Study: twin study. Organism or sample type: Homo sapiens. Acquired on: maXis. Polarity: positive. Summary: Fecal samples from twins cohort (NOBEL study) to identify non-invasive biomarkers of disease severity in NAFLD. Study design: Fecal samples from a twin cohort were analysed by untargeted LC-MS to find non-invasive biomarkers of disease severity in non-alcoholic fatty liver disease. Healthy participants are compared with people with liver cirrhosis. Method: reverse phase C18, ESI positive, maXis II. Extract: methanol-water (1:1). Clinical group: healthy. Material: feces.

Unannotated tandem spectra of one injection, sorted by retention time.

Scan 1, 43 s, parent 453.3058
# mz	Rel. Int.
116.103	2.4
127.048	4.0
134.060	3.5
145.042	3.5
145.063	3.7
152.068	3.0
162.087	2.9
178.104	3.0
190.082	10.4
192.094	4.5
211.103	2.9
212.052	2.2
225.127	6.9
226.142	5.4
260.035	5.0
267.168	100.0
268.171	19.8
268.991	2.1
314.138	3.4
335.176	3.4
357.237	2.6
406.701	2.9
446.951	3.2

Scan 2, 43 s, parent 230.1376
# mz	Rel. Int.
85.060	6.4
86.092	23.0
102.053	11.0
129.103	8.9
132.010	6.0
140.066	9.9
146.920	7.4
147.969	8.9
153.064	10.3
158.118	11.0
161.009	9.9
161.047	9.2
166.125	22.7
167.093	7.8
168.143	8.9
174.100	8.9
184.135	85.1
185.141	14.2
193.111	8.2
194.116	6.7
195.149	13.5
205.974	7.4
206.990	10.3
208.975	6.4
211.055	12.1
212.118	7.8
213.119	11.7
230.140	100.0

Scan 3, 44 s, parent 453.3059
# mz	Rel. Int.
116.105	5.2
117.100	2.3
120.049	2.2
143.062	3.1
145.063	5.1
146.069	2.0
147.043	2.9
161.058	2.2
169.038	2.6
173.062	2.1
174.059	3.1
178.084	6.4
190.083	11.5
191.082	2.3
200.024	2.0
203.085	2.0
216.024	3.6
225.116	3.2
226.126	2.0
248.007	3.3
258.006	2.6
267.170	100.0
268.169	13.8
268.216	3.0
295.036	2.4
303.129	2.4
307.939	2.9
311.102	2.2
321.073	2.6
371.232	2.9
425.245	3.6

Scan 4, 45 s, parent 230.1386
# mz	Rel. Int.
86.092	12.8
94.075	5.5
96.089	6.1
99.987	6.1
119.093	6.7
131.053	7.6
132.008	7.3
151.085	6.7
166.087	7.3
166.129	17.0
167.123	6.1
170.151	5.2
183.108	6.4
184.132	33.4
185.133	8.5
195.146	6.4
198.086	7.6
203.947	8.2
223.081	4.9
230.140	100.0

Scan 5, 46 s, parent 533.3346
# mz	Rel. Int.
98.098	3.8
116.107	4.0
133.050	2.1
133.066	4.0
141.056	2.1
145.063	13.4
162.091	2.6
180.105	3.9
190.086	3.8
225.122	6.5
250.142	2.8
260.893	2.1
267.171	100.0
268.174	21.0
458.062	2.8
472.304	3.1

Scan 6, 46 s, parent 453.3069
# mz	Rel. Int.
93.070	3.4
98.096	2.3
116.105	5.7
121.039	2.1
132.058	2.9
133.066	3.2
144.080	3.9
145.066	17.0
146.065	4.4
160.030	2.2
162.088	2.9
164.071	4.8
174.056	3.6
174.935	4.3
179.014	3.0
179.097	4.4
181.100	2.9
187.177	4.7
190.087	20.2
191.087	2.3
225.003	2.7
225.119	8.0
233.077	2.7
249.152	3.4
262.058	4.3
267.172	100.0
268.178	8.3
268.867	2.3
272.965	3.0
312.152	2.1
339.012	4.0
378.159	4.4
382.134	2.1

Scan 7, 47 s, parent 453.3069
# mz	Rel. Int.
100.965	4.1
116.109	9.5
118.070	3.6
143.024	3.2
144.084	2.2
145.069	8.3
146.061	3.4
157.084	4.5
163.029	2.8
164.059	2.1
170.062	3.8
173.054	2.7
175.028	3.6
178.087	11.5
180.095	3.5
180.116	3.5
184.116	2.4
190.087	23.6
191.089	5.2
197.035	3.5
199.057	2.7
208.107	4.5
225.125	7.2
237.073	2.7
267.120	2.9
267.171	100.0
268.166	2.5
269.175	2.8
271.075	2.9
291.059	2.5
299.199	4.1
323.154	2.9
351.731	4.6
355.024	3.5
435.139	5.3
451.144	4.1

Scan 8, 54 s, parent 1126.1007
# mz	Rel. Int.
118.065	10.9
132.082	5.1
144.079	6.2
146.024	2.1
146.063	6.8
147.062	2.5
159.092	4.5
160.070	2.4
183.987	2.2
185.939	3.3
188.069	100.0
189.074	3.3
205.096	61.1
229.925	4.9
244.023	2.2
245.957	2.9
247.896	2.2
247.935	11.4
249.062	2.1
321.934	2.2
327.988	2.1
408.995	3.2
433.946	4.3
453.940	2.3
518.210	2.7
539.081	2.3
587.047	2.4
677.971	4.8
774.123	2.2
789.982	2.6
922.010	29.2
922.152	2.5
922.667	2.8
923.007	5.9
923.058	5.3
1078.297	2.5

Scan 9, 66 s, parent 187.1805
# mz	Rel. Int.
86.099	14.8
87.098	8.4
98.974	7.4
114.089	6.8
130.965	5.2
145.039	5.8
155.955	7.4
170.154	15.5
181.947	10.0
187.182	100.0

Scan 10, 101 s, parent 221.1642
# mz	Rel. Int.
86.096	32.9
102.970	3.2
103.124	5.0
123.115	4.6
128.949	5.8
165.166	3.8
193.094	4.8
204.136	29.4
206.071	4.8
216.012	4.0
221.166	100.0

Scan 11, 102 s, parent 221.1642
# mz	Rel. Int.
86.095	59.6
87.093	8.4
91.052	18.4
131.051	17.8
147.080	5.7
149.058	7.8
184.027	9.0
204.139	18.1
221.166	100.0

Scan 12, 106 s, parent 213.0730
# mz	Rel. Int.
84.956	9.6
114.052	10.0
125.970	6.7
128.046	4.6
143.039	11.7
143.996	16.2
153.017	12.1
167.114	9.6
168.079	9.2
172.068	7.9
172.095	15.0
177.087	7.5
192.090	8.8
213.073	100.0

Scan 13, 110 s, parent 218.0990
# mz	Rel. Int.
85.962	6.2
87.082	7.2
97.028	5.2
97.063	19.3
102.969	6.9
104.029	46.0
113.034	52.5
115.081	6.9
122.041	100.0
123.046	5.4
124.992	3.5
128.983	5.7
130.052	7.2
131.025	7.7
134.985	5.4
135.944	5.4
139.072	6.7
143.001	7.2
152.059	13.1
154.026	5.2
158.044	4.5
161.058	31.2
162.074	12.4
169.809	3.2
170.069	61.4
171.014	4.7
171.031	9.4
172.065	7.4
179.028	16.8
189.041	24.3
195.057	6.2
200.089	5.4
203.154	8.4
207.053	24.8
213.093	6.4
218.097	23.5

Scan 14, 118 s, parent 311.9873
# mz	Rel. Int.
89.964	5.5
122.030	7.8
129.985	4.6
144.103	6.7
149.049	5.7
157.011	4.6
164.081	4.8
167.012	5.7
173.010	6.2
183.110	7.1
198.990	9.4
204.117	7.6
204.981	4.1
211.015	4.6
216.024	3.9
222.974	5.1
225.064	5.7
228.061	5.1
235.051	4.1
245.026	5.7
247.000	4.4
247.989	4.4
248.105	6.2
248.954	11.7
252.953	9.2
265.176	5.5
279.931	5.3
286.955	9.9
288.116	6.4
288.958	6.2
290.092	5.7
294.276	7.6
294.962	100.0
295.246	4.1
295.970	6.2
296.964	17.2

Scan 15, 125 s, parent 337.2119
# mz	Rel. Int.
126.089	9.9
171.017	7.3
180.098	100.0
186.122	10.3
195.057	11.7
199.109	7.7
214.912	7.0
216.076	8.4
221.124	5.9
234.125	6.6
238.956	6.6
277.132	13.5
293.036	9.2
293.923	5.5
297.259	5.5

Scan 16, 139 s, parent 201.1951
# mz	Rel. Int.
86.097	36.1
99.077	12.6
109.102	6.1
110.094	6.5
128.109	6.8
135.053	12.2
136.072	5.8
146.961	15.0
155.048	8.2
161.013	12.2
170.083	6.5
171.140	8.2
179.107	6.8
184.172	13.9
194.019	5.4
201.199	100.0

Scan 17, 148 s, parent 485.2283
# mz	Rel. Int.
120.080	6.5
122.095	7.8
156.078	2.7
159.089	2.9
162.090	4.2
180.102	20.9
181.107	4.5
181.126	6.4
182.115	3.7
197.085	2.8
221.128	2.8
222.093	3.7
224.106	4.6
225.111	6.0
236.098	3.5
238.123	4.4
247.185	4.4
257.164	7.6
271.179	5.0
284.143	3.2
295.157	8.4
296.120	3.3
298.137	3.2
319.184	2.7
350.200	9.8
351.203	5.4
363.207	6.1
364.210	2.8
406.192	3.2
408.199	5.9
423.228	100.0
424.230	16.7
425.236	3.7
439.221	4.5
467.223	10.9
468.221	3.9

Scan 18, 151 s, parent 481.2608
# mz	Rel. Int.
83.084	5.7
109.078	5.2
120.066	8.1
120.081	10.7
132.046	4.7
142.999	4.3
163.106	4.7
169.099	5.0
171.094	4.7
181.094	4.5
186.091	4.7
187.114	7.4
213.072	4.5
219.110	4.1
220.090	6.2
224.087	4.3
229.111	4.7
235.084	4.1
239.084	5.7
241.096	5.2
251.177	12.4
252.037	4.1
254.130	5.9
264.130	5.9
270.060	5.0
282.126	5.9
298.159	5.2
332.112	5.0
378.130	5.2
383.125	5.0
389.184	5.0
392.190	5.9
399.133	5.7
415.131	4.3
479.262	8.5
481.262	100.0

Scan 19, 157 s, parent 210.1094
# mz	Rel. Int.
79.051	11.5
87.967	9.3
94.061	10.1
121.042	7.9
121.062	11.0
142.126	11.9
145.054	15.0
153.054	8.8
154.996	7.0
167.065	7.5
185.980	12.3
195.126	7.9
200.072	16.3
210.112	100.0

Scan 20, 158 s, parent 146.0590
# mz	Rel. Int.
91.052	11.9
100.074	2.4
117.056	7.1
118.062	75.8
119.050	3.6
119.065	3.7
146.060	100.0

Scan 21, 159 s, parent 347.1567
# mz	Rel. Int.
93.067	11.5
103.055	11.5
110.059	10.0
120.979	9.6
124.072	17.3
126.094	12.7
148.074	28.5
150.092	15.8
151.088	11.9
166.084	13.5
168.097	19.2
180.103	25.8
182.163	13.8
193.044	11.9
193.096	27.7
194.103	21.2
200.190	13.1
205.103	11.2
207.112	10.0
212.084	9.6
222.136	27.7
224.083	13.8
225.098	11.2
228.142	9.6
233.115	11.2
241.141	10.4
242.122	10.0
257.135	10.8
258.109	12.7
264.032	11.5
276.135	11.2
295.125	13.1
328.135	9.6
345.130	21.5
345.188	18.5
347.154	100.0

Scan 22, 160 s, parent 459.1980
# mz	Rel. Int.
82.065	3.4
83.083	3.8
89.058	3.5
123.094	3.7
130.061	4.4
138.083	3.8
146.050	3.7
148.107	3.4
166.058	6.5
166.086	100.0
167.089	8.2
174.058	5.9
181.100	3.8
182.031	4.8
188.081	5.0
191.077	3.7
207.101	3.7
217.102	4.6
234.127	3.5
244.098	3.5
262.079	3.7
274.094	28.2
275.100	6.5
279.126	4.1
283.107	4.6
306.101	4.1
312.150	3.6
332.099	4.2
334.109	25.0
353.124	3.5
393.218	3.5
399.175	4.8
405.181	4.3
412.182	3.7
418.238	4.2
459.195	8.3

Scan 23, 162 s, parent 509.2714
# mz	Rel. Int.
105.066	3.0
123.053	2.7
124.016	2.6
137.110	2.8
145.105	2.8
155.074	3.9
168.058	2.9
175.069	2.7
176.078	3.6
180.094	3.3
195.114	3.8
211.120	3.2
214.096	2.9
218.123	3.9
227.074	2.7
232.102	2.8
239.057	3.1
239.142	5.3
245.110	2.8
255.032	2.8
260.127	2.8
266.127	2.7
278.129	3.0
296.117	2.7
332.141	3.2
339.154	2.8
345.148	3.0
357.164	7.4
393.192	10.5
418.193	3.1
452.185	3.1
491.230	3.9
494.176	2.8
507.251	6.8
507.307	2.8
509.271	100.0

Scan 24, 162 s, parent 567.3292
# mz	Rel. Int.
89.059	100.0
99.049	32.7
110.071	28.1
121.066	18.3
131.072	18.3
133.084	41.8
137.061	18.9
144.073	24.2
149.076	18.3
151.104	22.2
155.063	18.9
157.085	18.9
160.056	18.9
177.119	22.2
180.102	26.8
191.032	18.9
198.124	25.5
200.110	22.2
217.082	20.3
217.114	18.9
219.122	21.6
222.138	20.3
239.150	18.9
240.149	18.9
262.114	20.3
284.069	23.5
288.128	18.9
330.085	21.6
336.160	18.9
417.097	24.8
428.300	19.6
441.093	22.9
520.753	18.9
552.241	24.8
564.288	33.3
564.805	28.7

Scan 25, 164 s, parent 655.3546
# mz	Rel. Int.
86.097	3.2
87.042	11.5
89.058	36.8
89.087	2.6
99.041	2.6
111.043	3.9
125.063	3.3
133.084	28.4
164.078	2.7
173.081	3.2
177.112	16.6
195.122	2.8
199.094	3.4
217.091	3.3
239.152	3.0
243.129	2.9
261.132	3.7
277.091	2.8
287.153	2.6
305.155	2.8
313.171	2.7
327.198	4.1
349.180	4.9
393.210	8.2
415.264	3.2
419.228	3.7
437.234	6.6
481.252	7.0
525.282	4.1
565.278	3.8
569.321	3.7
644.357	5.1
652.342	32.9
652.845	11.5
653.339	11.7
655.350	100.0

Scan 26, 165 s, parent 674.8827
# mz	Rel. Int.
89.058	100.0
91.076	12.1
109.065	8.6
111.043	11.5
131.051	9.0
133.083	63.6
175.090	9.8
177.108	27.4
195.123	9.8
197.102	9.6
199.096	12.3
217.101	11.9
221.141	11.3
229.155	9.0
239.148	8.4
259.108	8.8
277.100	9.0
279.095	12.5
287.149	9.2
305.154	21.1
331.174	10.9
349.185	15.7
357.133	8.6
371.220	9.2
375.201	17.8
393.207	28.9
415.261	9.6
419.231	11.3
437.243	9.6
459.214	8.4
463.259	17.4
477.223	9.2
481.262	21.5
525.288	12.3
569.305	9.6
595.329	9.6

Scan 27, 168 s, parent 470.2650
# mz	Rel. Int.
124.073	4.7
126.092	6.7
131.067	3.4
133.089	3.7
136.087	3.1
166.087	5.6
167.087	3.3
175.118	3.1
180.104	3.1
182.102	3.2
198.120	9.0
206.116	3.1
209.111	4.0
211.123	9.5
212.117	3.9
213.133	4.4
223.119	4.2
225.138	7.1
255.109	4.4
270.139	4.7
271.139	3.8
272.151	8.4
285.161	11.6
286.164	6.4
291.171	3.3
298.164	4.0
327.170	5.0
333.719	3.3
334.680	3.4
344.179	10.1
345.179	31.7
346.187	10.1
374.157	3.3
468.226	5.5
468.295	5.8
470.266	100.0

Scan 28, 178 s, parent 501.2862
# mz	Rel. Int.
133.088	4.8
134.102	4.2
143.068	3.6
157.097	6.4
166.081	5.3
167.075	4.4
180.106	4.8
201.183	3.6
206.114	5.2
209.111	5.5
211.124	11.0
233.108	4.0
234.129	4.3
246.109	4.1
257.105	4.2
257.127	3.7
259.135	4.4
269.103	3.8
271.122	4.2
274.136	4.7
293.126	4.8
294.148	3.8
295.096	5.0
295.143	17.5
302.128	5.6
303.167	5.7
333.159	8.9
353.246	5.2
355.159	5.6
375.194	13.0
376.202	34.8
378.189	4.4
420.240	6.8
486.342	4.2
499.275	9.5
501.286	100.0

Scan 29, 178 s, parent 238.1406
# mz	Rel. Int.
135.117	5.4
146.971	6.2
156.981	10.5
170.157	9.3
182.142	7.8
197.076	10.5
238.142	100.0

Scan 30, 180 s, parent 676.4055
# mz	Rel. Int.
121.064	2.7
126.091	3.2
172.114	2.5
186.119	2.7
200.128	3.5
206.113	3.3
259.143	15.1
260.148	4.1
262.131	3.8
275.150	2.5
279.171	4.1
291.180	2.7
292.184	6.3
304.171	2.7
306.192	4.4
308.150	3.8
337.193	2.9
343.167	4.7
351.201	2.8
352.199	4.1
364.204	5.5
365.184	2.8
366.218	5.3
381.236	2.6
424.221	8.4
425.240	5.1
426.234	7.9
427.243	5.2
491.301	3.5
508.284	4.5
550.315	2.5
551.324	20.2
552.325	14.9
553.331	3.1
674.394	9.7
676.407	100.0

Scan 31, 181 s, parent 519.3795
# mz	Rel. Int.
81.066	7.5
83.086	9.5
84.079	10.1
119.081	10.1
126.091	8.9
128.062	8.0
129.064	9.5
131.087	21.3
135.117	12.6
143.089	14.9
145.102	10.1
147.118	20.7
161.129	7.8
180.079	7.5
185.124	9.5
198.091	10.9
205.103	10.1
211.147	12.9
215.178	12.4
222.135	10.1
228.186	8.9
228.907	7.5
229.035	8.3
232.990	8.6
260.113	8.6
261.174	8.0
270.116	9.5
295.113	10.6
296.218	8.3
350.158	10.9
351.238	8.3
360.173	7.8
384.287	8.6
425.106	14.1
517.374	10.9
519.381	100.0

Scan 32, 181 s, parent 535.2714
# mz	Rel. Int.
83.084	2.5
130.064	2.8
219.090	2.7
220.098	2.2
232.100	2.6
233.106	12.2
234.115	5.6
235.117	1.8
245.106	4.5
246.111	2.0
247.124	11.6
275.118	3.2
293.127	19.8
294.132	5.7
295.132	2.9
309.125	2.1
319.117	3.0
320.120	5.7
321.124	4.0
332.112	2.2
333.148	2.4
334.138	3.8
335.143	15.5
336.146	6.2
337.148	2.1
348.151	4.9
349.155	2.6
350.162	14.0
351.170	3.2
365.199	2.8
409.179	23.8
410.185	43.1
411.189	19.5
412.187	2.4
533.256	8.0
535.270	100.0

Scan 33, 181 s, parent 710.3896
# mz	Rel. Int.
164.071	5.1
232.111	6.0
233.107	6.1
234.113	7.2
235.118	6.8
247.119	7.7
248.126	7.2
284.128	5.1
293.126	37.4
294.133	5.1
295.140	13.4
310.132	8.7
311.148	5.2
312.144	9.9
313.156	10.5
314.162	5.3
324.148	5.5
326.165	21.5
327.175	16.0
328.179	6.5
343.164	10.0
386.186	20.1
387.191	6.1
398.176	6.5
400.204	11.5
452.257	7.7
458.208	15.5
459.209	33.3
460.222	82.6
461.226	14.0
511.260	5.5
584.288	4.9
585.309	49.8
586.312	35.8
708.378	20.2
710.391	100.0

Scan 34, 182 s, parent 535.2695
# mz	Rel. Int.
83.083	5.8
126.090	6.0
145.051	2.5
172.110	3.0
180.106	3.2
217.079	2.5
233.104	10.6
234.106	5.6
235.119	5.6
243.092	6.2
245.107	12.4
247.123	14.5
251.120	4.0
256.100	3.1
272.126	2.6
275.118	4.0
293.125	13.7
294.128	4.7
319.103	3.6
320.124	5.4
334.135	14.5
335.138	15.0
336.149	9.0
337.149	3.5
337.358	2.5
348.147	6.5
349.159	3.5
350.165	17.9
351.169	8.8
364.183	2.6
394.155	3.4
409.177	20.4
410.185	48.3
411.189	19.6
533.257	10.5
535.271	100.0

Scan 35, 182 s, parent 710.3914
# mz	Rel. Int.
213.098	4.6
217.101	5.0
220.097	9.4
233.099	5.6
234.110	9.3
247.127	6.1
250.133	6.2
266.724	4.7
270.133	4.8
272.124	9.2
293.124	25.2
294.134	8.6
299.156	6.1
313.153	11.5
325.151	5.4
326.163	22.2
327.176	14.1
328.177	16.4
338.169	4.9
340.179	14.9
385.188	5.3
386.185	11.5
398.186	13.1
400.202	5.8
401.200	7.2
452.267	10.7
458.212	20.7
459.211	28.5
460.223	56.7
461.216	8.2
585.308	69.5
586.299	12.3
587.310	4.9
588.309	5.6
708.375	63.2
710.389	100.0

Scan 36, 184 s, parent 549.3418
# mz	Rel. Int.
80.052	6.0
124.074	7.9
142.069	4.8
182.105	8.7
184.071	6.4
192.044	4.8
195.090	9.0
196.098	9.1
198.116	5.7
211.120	18.4
213.138	5.2
214.081	6.3
225.137	26.9
226.143	10.4
227.157	9.7
238.153	5.7
239.146	6.4
241.164	7.9
256.142	7.3
268.140	4.8
270.126	7.5
272.127	5.1
281.159	4.9
285.162	11.3
286.162	7.3
299.175	100.0
300.181	79.1
300.226	4.8
301.183	20.8
352.126	5.2
410.276	5.2
424.258	9.3
425.269	7.3
493.198	7.0
547.336	13.1
549.347	72.7

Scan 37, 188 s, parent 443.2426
# mz	Rel. Int.
79.057	11.8
95.048	100.0
116.916	10.4
121.064	12.1
126.090	32.9
130.083	12.1
138.089	10.7
151.055	10.0
163.122	10.0
180.104	10.7
184.120	9.0
185.100	12.5
191.138	10.0
194.109	18.0
208.122	11.4
210.113	9.0
228.097	9.7
239.157	9.0
271.164	9.3
274.146	13.1
279.159	9.3
281.099	11.4
281.152	12.8
295.174	9.3
315.180	14.2
318.153	14.2
329.147	13.1
344.090	9.7
347.160	11.8
368.674	10.7
371.719	10.7
378.212	9.7
401.131	12.8
423.208	16.6
425.221	20.4
441.237	19.4

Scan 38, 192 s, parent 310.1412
# mz	Rel. Int.
117.067	9.5
118.076	6.8
123.090	6.5
145.101	6.5
148.110	13.9
154.057	8.2
156.089	9.0
162.077	5.7
169.036	6.0
175.117	6.3
177.049	7.6
179.120	6.5
184.075	5.7
208.051	6.0
213.127	5.7
221.065	11.4
229.014	7.9
231.069	7.9
238.125	7.1
243.095	7.9
251.102	7.1
251.189	6.3
252.056	7.6
252.144	10.1
252.167	12.3
256.134	7.6
262.059	7.9
266.158	7.6
266.238	7.6
275.190	5.7
277.151	7.6
279.135	8.7
286.027	6.8
301.075	6.8
305.831	8.2
310.141	100.0

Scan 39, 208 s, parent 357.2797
# mz	Rel. Int.
76.043	5.0
105.070	7.8
107.085	4.6
121.102	10.8
123.078	5.3
135.097	4.1
138.104	5.2
147.118	5.3
149.131	4.6
159.115	7.8
160.003	4.6
160.119	4.4
161.132	8.0
161.148	4.3
179.087	4.4
187.140	5.3
195.136	10.7
203.184	8.3
204.177	5.2
215.180	14.9
216.195	4.3
221.159	5.0
225.163	4.3
243.175	4.6
244.209	6.6
269.120	6.0
276.204	6.2
283.215	4.8
285.212	5.5
290.153	4.6
301.214	5.3
321.248	5.0
337.180	5.3
339.270	14.2
355.267	8.3
357.281	100.0

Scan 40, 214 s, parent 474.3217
# mz	Rel. Int.
81.070	7.1
86.057	8.5
123.043	6.0
130.070	7.7
133.101	6.8
135.083	6.8
147.095	7.4
157.102	7.1
166.084	10.2
171.118	9.7
177.160	6.5
205.086	9.4
206.110	13.9
213.161	6.2
222.048	6.5
231.172	6.8
298.278	8.5
309.197	7.7
324.121	8.5
337.115	8.8
337.177	6.2
363.238	6.8
377.296	6.5
386.240	10.5
408.292	7.1
421.271	6.2
427.290	16.8
428.285	9.9
438.301	9.9
439.293	7.1
443.683	9.9
458.311	8.5
458.379	7.7
460.306	8.5
471.276	6.2
474.321	100.0
